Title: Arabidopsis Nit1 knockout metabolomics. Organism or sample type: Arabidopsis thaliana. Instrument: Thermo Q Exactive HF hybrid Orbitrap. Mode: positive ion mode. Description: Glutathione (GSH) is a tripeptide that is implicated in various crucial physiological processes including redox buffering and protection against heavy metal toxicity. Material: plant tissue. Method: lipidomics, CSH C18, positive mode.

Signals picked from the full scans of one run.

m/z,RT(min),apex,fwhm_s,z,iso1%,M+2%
760.586,5.78,2.4e6,3,1,55,17
791.566,5.78,2.0e6,3,1,68,23
868.608,5.78,1.9e6,3,1,51,20
236.168,5.78,1.9e6,15,-,-,-
515.414,5.78,1.7e6,4,1,33,-
758.571,5.78,1.5e6,4,-,-,-
919.559,5.78,1.4e6,2,1,53,24
788.519,5.78,1.4e6,3,1,40,7
537.536,5.78,1.4e6,3,1,39,-
834.600,5.78,1.1e6,2,1,41,-
436.343,5.78,1.0e6,15,1,25,-
206.090,5.78,9.3e5,60,-,-,-
838.634,5.78,9.2e5,2,1,35,-
896.675,5.78,9.0e5,3,1,71,-
186.135,5.78,8.4e5,4,-,-,-
747.609,5.78,8.4e5,5,-,-,-
924.656,5.78,7.9e5,4,1,37,-
996.715,5.78,7.7e5,2,1,77,-
209.081,5.78,7.5e5,7,-,-,-
537.396,5.78,7.1e5,4,1,34,-
560.472,5.78,7.0e5,3,1,25,-
325.221,5.78,6.8e5,15,-,-,-
279.153,5.78,6.8e5,8,-,-,-
187.058,5.78,6.4e5,15,-,-,-
603.536,5.78,6.1e5,3,-,-,-
630.570,5.78,6.0e5,4,-,-,-
744.477,5.78,6.0e5,4,-,-,-
666.605,5.78,5.9e5,3,1,37,-
955.633,5.78,5.8e5,3,-,-,-
619.546,5.78,5.7e5,6,-,-,-
191.071,5.78,5.4e5,10,-,-,-
993.650,5.79,2.8e6,3,1,55,19
366.264,5.79,1.4e6,25,-,-,-
988.694,5.79,1.0e6,3,1,50,13
562.518,5.79,5.3e5,2,-,-,-
842.592,5.81,4.0e6,6,1,51,13
551.426,5.81,8.9e5,5,1,53,17
864.574,5.81,8.6e5,7,-,-,-
214.106,5.81,6.0e5,14,-,-,-
451.358,5.82,1.8e6,4,1,44,-
503.410,5.82,1.3e6,3,1,35,-
281.165,5.82,7.9e5,33,-,-,-
258.098,5.82,5.8e5,18,-,-,-
478.390,5.84,7.7e5,15,1,28,-
629.456,5.84,1.7e6,3,1,34,12
131.163,5.84,1.4e6,18,-,-,-
636.557,5.85,5.8e6,3,1,44,8
749.625,5.85,4.5e6,3,1,54,18
591.499,5.85,3.4e6,3,1,40,10
789.618,5.85,2.7e6,4,1,57,17
573.488,5.85,1.6e6,3,1,34,13
335.258,5.85,8.2e5,3,1,30,-
812.692,5.85,7.5e5,3,1,50,-
152.129,5.85,7.0e5,3,-,-,-
242.121,5.85,6.5e5,33,-,-,-
662.574,5.86,1.5e6,3,1,39,-
617.515,5.86,7.7e5,3,1,36,-
490.426,5.86,5.6e5,3,1,47,-
214.074,5.87,5.4e5,19,-,-,-
473.400,5.88,1.5e6,5,-,-,-
1165.010,5.88,8.4e5,2,1,81,-
607.392,5.88,7.6e5,2,-,-,-
707.492,5.89,4.3e6,3,-,-,-
574.518,5.89,3.9e6,4,1,36,-
165.861,5.89,1.9e6,3,-,-,-
165.865,5.89,1.2e6,3,2,11,-
748.594,5.89,1.0e6,4,1,40,-
753.548,5.89,1.0e6,4,1,75,28
170.117,5.89,8.8e5,4,-,-,-
166.111,5.89,8.3e5,3,-,-,-
722.532,5.89,7.1e5,4,-,-,-
701.411,5.89,6.9e5,4,1,48,-
731.493,5.89,6.6e5,4,-,-,-
187.636,5.89,6.3e5,4,-,-,-
166.116,5.89,5.5e5,4,-,-,-
778.591,5.89,5.1e6,3,1,52,17
736.544,5.89,2.6e6,3,1,41,12
800.617,5.89,1.3e6,5,-,-,-
792.606,5.89,8.6e5,2,1,45,-
848.506,5.89,7.3e5,4,1,47,-
723.510,5.89,7.0e5,2,1,52,-
812.581,5.89,6.2e5,5,-,-,-
170.122,5.89,5.4e5,4,-,-,-
856.608,5.90,7.6e5,5,1,58,48
406.794,5.91,8.9e5,5,2,45,-
887.568,5.91,1.3e6,5,1,56,-
801.621,5.94,8.5e5,6,-,-,-
503.410,5.94,8.2e5,3,1,41,-
578.523,5.94,1.8e6,4,-,-,-
777.620,5.94,1.1e6,4,-,-,-
313.274,5.96,5.7e6,4,1,22,-
339.290,5.96,4.8e6,4,1,24,-
577.520,5.96,4.5e6,3,-,-,-
770.571,5.96,4.1e6,4,1,47,12
802.642,5.96,3.2e6,4,1,45,16
595.530,5.96,1.7e6,4,-,-,-
782.575,5.96,1.4e6,5,1,17,-
795.539,5.96,1.3e6,4,1,42,16
865.528,5.96,1.0e6,3,1,52,19
629.567,5.96,8.0e5,4,1,54,-
611.557,5.96,7.9e5,3,1,62,-
911.542,5.96,6.9e5,5,-,-,-
664.604,5.96,6.7e5,3,1,44,-
420.810,5.96,6.0e5,4,2,66,-
840.613,5.96,5.5e5,4,1,44,-
193.649,5.96,5.4e5,4,-,-,-
909.539,5.99,1.7e6,6,1,63,-
596.529,5.99,8.7e5,6,1,33,-
891.528,5.99,7.5e5,4,1,77,44
762.602,6.00,3.4e6,4,1,54,16
188.055,6.00,5.5e5,15,-,-,-
766.653,6.01,7.5e5,3,1,63,-
475.431,6.01,6.1e5,3,1,49,-
579.536,6.01,6.8e5,3,1,30,-
768.579,6.02,4.1e6,3,1,50,17
812.694,6.02,1.8e6,4,1,55,23
925.537,6.02,1.6e6,3,1,76,33
366.264,6.02,1.4e6,13,-,-,-
436.343,6.02,9.5e5,8,1,29,-
209.081,6.02,7.8e5,4,-,-,-
341.306,6.02,7.1e5,3,-,-,-
811.673,6.02,6.7e5,6,-,-,-
191.071,6.02,6.5e5,3,-,-,-
301.141,6.03,3.8e6,6,1,17,-
324.217,6.03,3.4e6,14,1,20,-
903.565,6.03,2.9e6,4,1,66,21
300.145,6.03,1.1e6,33,-,-,-
413.267,6.03,8.8e5,6,1,26,-
478.390,6.03,7.6e5,11,-,-,-
796.610,6.03,6.5e5,3,1,60,-
428.389,6.04,5.6e5,4,1,32,-
812.580,6.04,7.9e5,4,1,52,12
782.646,6.05,1.6e6,7,1,68,-
236.168,6.06,1.8e6,14,-,-,-
810.600,6.06,1.6e6,5,-,-,-
214.102,6.07,1.2e6,19,-,-,-
159.031,6.07,8.4e5,8,-,-,-
767.634,6.07,1.4e6,4,1,71,21
596.510,6.07,1.0e6,3,1,38,-
187.062,6.07,9.1e5,33,-,-,-
680.621,6.08,5.1e6,6,-,-,-
654.604,6.08,3.3e6,6,1,40,9
908.240,6.08,1.1e6,4,1,82,64
811.604,6.08,7.4e5,5,-,-,-
197.151,6.08,6.6e5,3,-,-,-
279.153,6.08,5.8e5,2,-,-,-
160.023,6.09,6.4e5,8,-,-,-
800.626,6.10,5.3e6,3,1,47,14
814.633,6.10,1.8e6,4,1,59,-
969.650,6.10,1.1e6,4,1,69,21
852.649,6.10,1.0e6,3,1,56,14
819.666,6.10,7.3e5,4,-,-,-
341.306,6.10,6.3e5,3,-,-,-
758.570,6.10,5.7e5,4,-,-,-
907.534,6.11,1.7e6,3,1,69,22
228.105,6.11,6.7e5,33,-,-,-
131.163,6.12,1.4e6,3,-,-,-
214.102,6.12,1.3e6,6,-,-,-
216.095,6.12,9.7e5,35,-,-,-
681.624,6.13,2.6e6,6,1,26,-
856.608,6.13,7.0e5,4,1,57,-
891.529,6.13,6.4e5,4,-,-,-
909.238,6.14,1.0e6,3,1,74,39
908.238,6.14,1.0e6,3,-,-,-
1009.685,6.16,7.4e5,5,-,-,-
834.532,6.17,7.3e5,5,-,-,-
223.632,6.18,4.7e6,5,2,17,-
223.389,6.18,3.8e6,5,2,36,-
223.639,6.18,2.7e6,5,-,-,-
995.669,6.18,1.9e6,5,-,-,-
861.785,6.18,6.9e5,3,-,-,-
223.130,6.18,6.3e5,4,-,-,-
953.602,6.18,6.1e5,4,1,68,-
901.948,6.18,5.9e5,4,-,-,-
894.627,6.19,2.2e6,4,-,-,-
937.531,6.19,5.4e5,5,-,-,-
980.648,6.20,3.6e6,6,1,96,66
751.552,6.20,6.7e5,2,1,50,-
893.056,6.20,6.2e5,4,-,-,-
748.661,6.21,4.3e6,9,1,62,19
893.462,6.21,3.8e6,5,-,-,-
720.554,6.21,3.1e6,5,1,39,-
522.598,6.21,2.5e6,4,1,34,-
994.665,6.21,2.5e6,5,-,-,-
838.658,6.21,1.8e6,4,1,62,26
893.411,6.21,1.5e6,6,-,-,-
1008.682,6.21,1.0e6,5,-,-,-
996.665,6.21,1.0e6,5,1,51,-
568.428,6.21,9.6e5,4,1,41,-
233.112,6.21,8.7e5,5,-,-,-
685.205,6.21,8.1e5,3,-,-,-
899.555,6.21,8.0e5,5,-,-,-
894.058,6.21,7.8e5,5,-,-,-
615.247,6.21,5.5e5,2,-,-,-
684.204,6.22,9.6e5,3,-,-,-
686.204,6.22,5.7e5,4,-,-,-
870.623,6.24,1.1e6,6,1,63,16
214.106,6.24,5.5e5,5,-,-,-
915.526,6.25,2.9e6,9,1,88,41
690.509,6.25,5.4e5,19,-,-,-
746.571,6.25,1.4e6,4,1,48,11
203.180,6.25,7.5e5,4,-,-,-
896.674,6.25,7.1e5,4,-,-,-
939.549,6.26,3.3e6,4,1,72,39
748.616,6.26,6.8e5,3,-,-,-
908.240,6.27,6.1e5,6,-,-,-
749.624,6.28,4.8e6,4,1,53,16
543.493,6.28,1.1e6,4,1,51,-
552.433,6.28,9.9e5,6,1,54,-
866.590,6.28,7.7e5,7,1,52,-
766.652,6.28,7.3e5,3,1,68,-
217.195,6.28,6.0e5,7,-,-,-
760.699,6.28,3.1e6,3,1,62,15
907.535,6.28,1.7e6,5,1,80,25
810.602,6.28,1.2e6,3,1,52,-
826.678,6.28,9.7e5,3,1,46,-
812.695,6.28,8.3e5,5,1,50,18
800.661,6.28,8.1e5,4,1,55,-
759.677,6.28,7.2e5,7,-,-,-
353.321,6.28,5.8e5,3,1,29,-
822.644,6.28,5.4e5,3,1,53,-
214.102,6.30,1.4e6,14,-,-,-
848.274,6.30,7.7e5,3,1,63,59
552.515,6.31,1.4e6,3,1,43,-
638.574,6.33,5.4e6,3,1,40,9
575.504,6.33,4.5e6,3,1,46,8
313.274,6.33,3.6e6,4,1,22,-
789.617,6.33,2.6e6,6,1,58,22
337.274,6.33,2.6e6,3,1,24,-
593.515,6.33,1.3e6,3,1,43,-
739.629,6.33,1.1e6,7,1,17,-
152.632,6.33,9.2e5,3,-,-,-
782.647,6.33,8.1e5,4,1,53,-
754.622,6.33,7.6e5,4,1,23,-
152.636,6.33,6.0e5,3,-,-,-
673.456,6.33,5.7e5,4,1,21,39
683.485,6.33,5.7e5,4,1,45,-
867.543,6.33,1.6e6,4,1,54,21
631.471,6.33,1.5e6,4,1,55,15
753.620,6.33,9.7e5,5,-,-,-
271.243,6.34,7.3e5,8,1,15,-
242.121,6.34,7.1e5,59,-,-,-
931.597,6.35,1.0e6,3,1,64,22
131.163,6.35,1.2e6,2,-,-,-
301.141,6.38,4.0e6,6,1,18,-
131.163,6.38,1.5e6,3,-,-,-
413.267,6.38,8.1e5,6,1,34,-
636.557,6.39,5.7e6,5,1,45,-
641.513,6.39,3.7e6,4,1,46,11
436.343,6.39,7.0e5,13,-,-,-
664.589,6.39,5.9e5,4,1,37,-
878.671,6.40,2.3e6,4,1,60,18
856.689,6.40,1.8e6,6,1,54,17
852.655,6.41,2.8e6,3,1,50,15
830.673,6.41,2.1e6,5,1,56,15
816.550,6.41,6.7e5,3,1,45,-
794.569,6.41,2.4e6,3,1,43,14
887.569,6.41,6.1e5,3,-,-,-
866.665,6.42,8.7e5,4,1,60,-
748.661,6.43,2.7e6,3,1,59,17
840.650,6.43,2.6e6,3,1,57,14
892.610,6.43,1.1e6,3,1,53,-
478.390,6.43,1.0e6,12,1,36,-
753.619,6.43,7.8e5,2,1,48,18
407.368,6.43,7.1e5,4,1,37,-
279.153,6.43,5.9e5,6,-,-,-
798.602,6.43,5.8e5,4,1,54,-
247.167,6.43,5.4e5,62,-,-,-
339.305,6.43,5.5e5,4,1,38,-
545.509,6.44,5.1e6,4,1,47,10
891.566,6.44,2.0e6,3,1,29,-
871.626,6.45,3.3e6,5,1,31,7
981.653,6.45,8.3e5,6,1,45,13
552.515,6.46,1.3e6,4,1,36,-
223.382,6.47,1.4e6,4,2,36,-
223.632,6.47,1.1e6,4,-,-,-
980.649,6.47,8.7e5,5,-,-,-
223.389,6.47,8.7e5,4,2,36,-
223.640,6.47,6.5e5,4,-,-,-
994.665,6.47,5.8e5,4,1,68,35
565.568,6.48,7.7e5,5,1,51,-
410.779,6.48,6.8e5,11,-,-,-
820.550,6.51,5.9e5,6,1,46,-
568.429,6.51,3.4e6,4,-,-,-
862.619,6.52,1.3e6,4,1,61,-
641.513,6.53,2.9e6,3,1,43,12
880.631,6.53,1.4e6,4,1,75,24
854.665,6.53,8.5e5,4,1,52,-
781.582,6.54,1.0e6,3,1,39,-
696.591,6.55,1.9e6,4,1,45,11
569.436,6.56,5.3e6,8,1,46,8
165.128,6.56,4.0e6,4,1,11,-
858.623,6.56,6.5e5,5,1,49,21
701.549,6.56,5.8e5,3,1,55,-
679.619,6.56,4.4e6,4,-,-,-
737.622,6.56,2.7e6,4,1,43,14
679.433,6.56,1.9e6,3,1,50,12
413.267,6.56,9.4e5,10,1,30,-
782.646,6.56,8.8e5,5,1,58,-
760.699,6.56,7.3e5,5,1,69,24
617.603,6.56,6.8e5,4,-,-,-
301.141,6.57,4.2e6,10,1,18,-
805.614,6.57,7.0e5,3,1,57,-
214.106,6.58,5.3e5,42,-,-,-
824.618,6.59,2.1e6,4,1,53,15
434.825,6.59,8.2e5,4,2,58,-
846.600,6.59,5.5e5,4,-,-,-
1029.703,6.59,5.3e5,4,1,71,-
800.658,6.60,1.9e6,6,1,55,-
753.618,6.60,8.3e5,4,1,60,19
984.259,6.60,7.2e5,4,1,53,-
748.661,6.60,1.9e6,4,1,54,16
982.259,6.60,7.3e5,4,-,-,-
363.269,6.61,1.4e6,4,1,24,-
676.586,6.62,2.6e6,4,1,38,8
848.660,6.62,2.1e6,4,1,51,16
807.594,6.62,5.6e5,4,-,-,-
654.604,6.63,5.6e6,4,1,42,11
695.614,6.63,4.3e6,3,1,51,-
702.602,6.63,3.6e6,4,1,44,12
562.536,6.63,2.7e6,3,1,45,8
730.651,6.63,2.5e6,3,1,51,-
826.678,6.63,2.0e6,3,1,56,-
820.585,6.63,1.9e6,3,1,51,-
580.546,6.63,1.7e6,3,-,-,-
327.305,6.63,1.7e6,3,1,26,-
735.607,6.63,1.4e6,3,1,57,-
822.644,6.63,1.3e6,3,1,45,-
585.502,6.63,1.3e6,2,1,48,-
635.614,6.63,9.2e5,3,1,50,-
285.258,6.63,9.0e5,3,-,-,-
608.578,6.63,8.9e5,3,1,54,-
191.071,6.63,7.2e5,3,-,-,-
767.656,6.63,6.8e5,1,-,-,-
578.661,6.63,6.2e5,3,-,-,-
802.671,6.63,5.8e5,5,-,-,-
758.683,6.63,5.7e5,3,-,-,-
842.566,6.63,5.7e5,4,1,55,-
624.557,6.65,9.1e5,4,1,43,-
788.609,6.67,7.5e5,4,-,-,-
1147.328,6.67,5.6e5,2,1,78,62
766.653,6.68,5.2e6,3,-,-,-
191.107,6.68,4.3e6,2,1,12,-
805.590,6.68,2.2e6,3,1,44,-
811.673,6.68,2.1e6,3,-,-,-
475.431,6.68,1.8e6,3,1,31,-
982.259,6.68,1.8e6,3,1,97,72
599.483,6.68,1.8e6,3,1,33,14
407.368,6.68,1.8e6,3,1,30,-
697.629,6.68,1.7e6,9,-,-,-
480.515,6.68,1.6e6,4,1,35,-
667.546,6.68,1.5e6,3,1,44,8
151.076,6.68,1.4e6,3,-,-,-
1052.613,6.68,1.3e6,3,1,70,41
339.305,6.68,1.3e6,3,1,23,-
531.421,6.68,1.2e6,3,1,32,-
205.123,6.68,1.2e6,3,1,9,-
557.437,6.68,1.1e6,3,1,55,-
489.374,6.68,1.1e6,3,1,35,-
271.242,6.68,1.0e6,3,1,10,-
421.311,6.68,8.9e5,3,1,33,-
395.368,6.68,8.9e5,3,1,30,-
847.575,6.68,8.4e5,2,-,-,-
1029.703,6.68,8.2e5,3,1,75,-
1024.749,6.68,7.7e5,3,1,58,27
463.358,6.68,7.6e5,3,1,37,-
848.581,6.68,7.5e5,3,-,-,-
217.195,6.68,7.3e5,3,-,-,-
748.616,6.68,7.2e5,3,-,-,-
196.162,6.68,7.2e5,3,2,13,-
203.180,6.68,7.1e5,3,-,-,-
625.499,6.68,6.9e5,3,1,37,-
543.494,6.68,6.7e5,4,-,-,-
187.403,6.68,6.6e5,3,-,-,-
463.431,6.68,6.4e5,3,1,48,-
581.549,6.68,6.4e5,8,1,24,-
395.295,6.68,6.3e5,4,1,38,-
529.405,6.68,6.1e5,2,1,17,-
613.499,6.68,6.1e5,2,1,49,-
259.242,6.68,6.0e5,2,-,-,-
219.139,6.68,5.5e5,3,-,-,-
663.455,6.68,5.3e5,10,-,-,-
393.352,6.68,5.3e5,2,1,17,-
435.326,6.68,5.3e5,2,-,-,-
257.227,6.68,5.3e5,3,-,-,-
679.619,6.70,4.7e6,5,-,-,-
892.686,6.71,2.8e6,4,1,56,19
870.705,6.72,5.4e6,6,1,60,19
708.651,6.72,8.3e5,6,1,43,-
812.619,6.72,2.5e6,3,1,42,20
131.163,6.72,1.8e6,10,-,-,-
531.478,6.72,1.3e6,4,1,43,-
692.599,6.72,7.1e5,3,1,56,-
903.564,6.72,5.3e5,5,1,66,-
475.415,6.73,5.0e6,3,1,33,6
576.536,6.73,3.5e6,4,1,43,11
419.353,6.73,1.7e6,3,1,32,-
698.632,6.73,1.3e6,7,-,-,-
730.651,6.73,8.2e5,4,1,61,-
816.649,6.73,7.8e5,4,1,49,-
